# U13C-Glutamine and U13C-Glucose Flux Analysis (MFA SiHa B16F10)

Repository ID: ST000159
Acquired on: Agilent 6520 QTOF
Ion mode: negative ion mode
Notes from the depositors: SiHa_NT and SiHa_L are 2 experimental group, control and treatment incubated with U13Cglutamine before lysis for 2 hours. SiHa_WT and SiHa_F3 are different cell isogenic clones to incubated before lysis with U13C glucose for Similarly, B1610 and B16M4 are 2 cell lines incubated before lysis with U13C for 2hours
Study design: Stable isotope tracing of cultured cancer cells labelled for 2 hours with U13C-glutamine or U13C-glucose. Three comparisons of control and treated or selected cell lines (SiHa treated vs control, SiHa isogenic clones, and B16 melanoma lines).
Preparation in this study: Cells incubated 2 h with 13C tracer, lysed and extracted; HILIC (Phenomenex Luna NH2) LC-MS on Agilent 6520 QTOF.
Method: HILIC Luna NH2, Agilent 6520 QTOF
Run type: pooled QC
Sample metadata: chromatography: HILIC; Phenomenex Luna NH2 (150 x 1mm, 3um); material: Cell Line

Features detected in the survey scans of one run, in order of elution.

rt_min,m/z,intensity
16.55,592.049,1.2e3
16.57,171.068,3.9e3
16.57,664.118,2.1e3
16.57,300.046,2.0e3
16.57,535.043,1.8e3
16.57,449.066,1.6e3
16.57,380.914,1.3e3
16.59,141.018,3.0e3
16.59,710.050,1.9e3
16.59,748.006,1.5e3
16.59,287.540,1.5e3
16.59,684.051,1.5e3
16.59,726.024,1.5e3
16.59,529.050,1.4e3
16.59,705.993,1.3e3
16.60,384.989,1.6e3
16.60,706.987,1.2e3
16.62,523.049,3.8e3
16.62,233.927,2.4e3
16.62,293.895,1.8e3
16.62,448.062,1.7e3
16.62,229.013,1.4e3
16.64,431.061,2.0e3
16.64,272.881,1.3e3
16.65,174.057,3.0e3
16.65,253.917,2.2e3
16.65,356.886,1.2e3
16.67,254.912,3.5e3
16.67,291.023,2.2e3
16.67,405.036,1.4e3
16.69,216.915,4.0e3
16.69,312.992,1.7e3
16.69,296.922,1.6e3
16.70,176.935,2.5e3
16.70,356.991,2.3e3
16.70,253.020,2.1e3
16.70,214.923,1.7e3
16.70,374.872,1.7e3
16.70,308.885,1.5e3
16.70,134.919,1.4e3
16.72,314.890,2.6e3
16.72,290.872,2.5e3
16.74,236.911,2.3e3
16.74,420.994,1.2e3
16.74,275.894,1.2e3
16.75,254.964,2.7e3
16.77,348.906,3.1e3
16.77,322.045,2.4e3
16.77,270.935,2.3e3
16.77,350.844,2.0e3
16.77,374.863,1.7e3
16.77,276.888,1.5e3
16.77,255.234,1.5e3
16.77,336.996,1.4e3
16.77,330.989,1.3e3
16.77,266.943,1.2e3
16.79,322.048,2.6e3
16.79,214.918,1.9e3
16.79,365.932,1.6e3
16.79,188.961,1.4e3
16.79,211.076,1.2e3
16.80,271.099,2.3e3
16.80,345.004,1.4e3
16.80,204.913,1.3e3
16.80,192.959,1.1e3
16.82,233.046,2.2e3
16.82,184.004,1.3e3
16.82,421.001,1.3e3
16.84,275.101,2.4e3
16.84,338.065,2.2e3
16.84,285.047,1.8e3
16.84,145.020,1.3e3
16.84,344.033,1.2e3
16.84,983.003,1.2e3
16.85,390.834,4.1e3
16.85,401.009,2.7e3
16.85,351.075,2.5e3
16.85,401.076,2.3e3
16.85,309.859,2.0e3
16.85,389.835,1.6e3
16.85,324.041,1.5e3
16.85,422.946,1.4e3
16.85,255.238,1.4e3
16.87,306.858,2.0e3
16.87,392.837,1.9e3
16.87,384.835,1.8e3
16.87,386.835,1.4e3
16.87,330.053,1.3e3
16.87,426.941,1.3e3
16.89,146.033,1.5e3
16.89,395.865,1.4e3
16.89,329.053,1.3e3
16.90,388.833,2.6e3
16.90,165.022,2.5e3
16.90,386.035,2.4e3
16.90,387.835,2.2e3
16.90,358.886,1.8e3
16.90,200.988,1.8e3
16.90,428.943,1.8e3
16.90,502.009,1.6e3
